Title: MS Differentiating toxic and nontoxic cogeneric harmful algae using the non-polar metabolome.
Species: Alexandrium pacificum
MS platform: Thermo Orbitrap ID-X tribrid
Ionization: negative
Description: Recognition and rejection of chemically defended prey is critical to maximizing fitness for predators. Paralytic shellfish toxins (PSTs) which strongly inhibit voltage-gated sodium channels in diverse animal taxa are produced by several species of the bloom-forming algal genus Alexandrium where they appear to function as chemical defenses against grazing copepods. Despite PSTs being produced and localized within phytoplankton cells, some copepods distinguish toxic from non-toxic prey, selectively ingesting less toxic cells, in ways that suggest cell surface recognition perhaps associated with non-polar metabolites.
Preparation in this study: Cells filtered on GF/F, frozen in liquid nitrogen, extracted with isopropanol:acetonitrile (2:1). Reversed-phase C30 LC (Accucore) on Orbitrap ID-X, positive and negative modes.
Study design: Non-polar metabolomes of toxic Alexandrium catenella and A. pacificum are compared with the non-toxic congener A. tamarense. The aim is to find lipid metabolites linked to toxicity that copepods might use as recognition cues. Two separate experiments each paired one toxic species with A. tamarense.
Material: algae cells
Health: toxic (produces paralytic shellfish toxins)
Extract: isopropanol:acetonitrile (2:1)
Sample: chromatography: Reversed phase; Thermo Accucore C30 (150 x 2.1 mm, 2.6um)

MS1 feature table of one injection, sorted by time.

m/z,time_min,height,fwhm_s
1396.765,6.21,2.9e5,5
707.527,6.22,2.8e5,6
925.534,6.22,1.8e5,4
959.699,6.24,2.7e5,4
535.511,6.24,1.4e5,9
1321.329,6.26,3.0e5,4
881.508,6.26,1.4e5,6
1047.682,6.27,1.5e5,4
828.657,6.28,2.0e5,4
715.646,6.28,1.4e5,4
996.676,6.29,3.4e5,4
692.340,6.29,2.7e5,5
771.615,6.29,2.6e5,4
765.600,6.30,2.6e5,5
1946.980,6.31,1.9e5,4
1929.983,6.32,6.7e5,4
992.488,6.32,3.9e5,4
1101.468,6.32,3.7e5,3
1656.029,6.32,2.6e5,4
791.616,6.33,7.3e5,5
977.462,6.33,2.7e5,4
827.514,6.33,2.2e5,4
783.559,6.33,1.7e5,5
824.535,6.33,1.5e5,4
905.594,6.33,1.4e5,6
173.436,6.33,1.4e5,8
906.597,6.33,1.4e5,6
825.531,6.34,4.9e5,5
756.547,6.34,3.5e5,6
1410.069,6.34,1.4e5,2
509.459,6.35,2.1e5,3
731.528,6.36,2.1e5,4
859.603,6.36,1.4e5,8
818.592,6.38,4.1e5,4
813.598,6.38,2.3e5,4
1147.746,6.39,6.3e5,4
1281.831,6.39,6.1e5,4
851.641,6.39,2.2e5,4
1079.558,6.41,1.9e5,3
1348.766,6.41,1.7e5,4
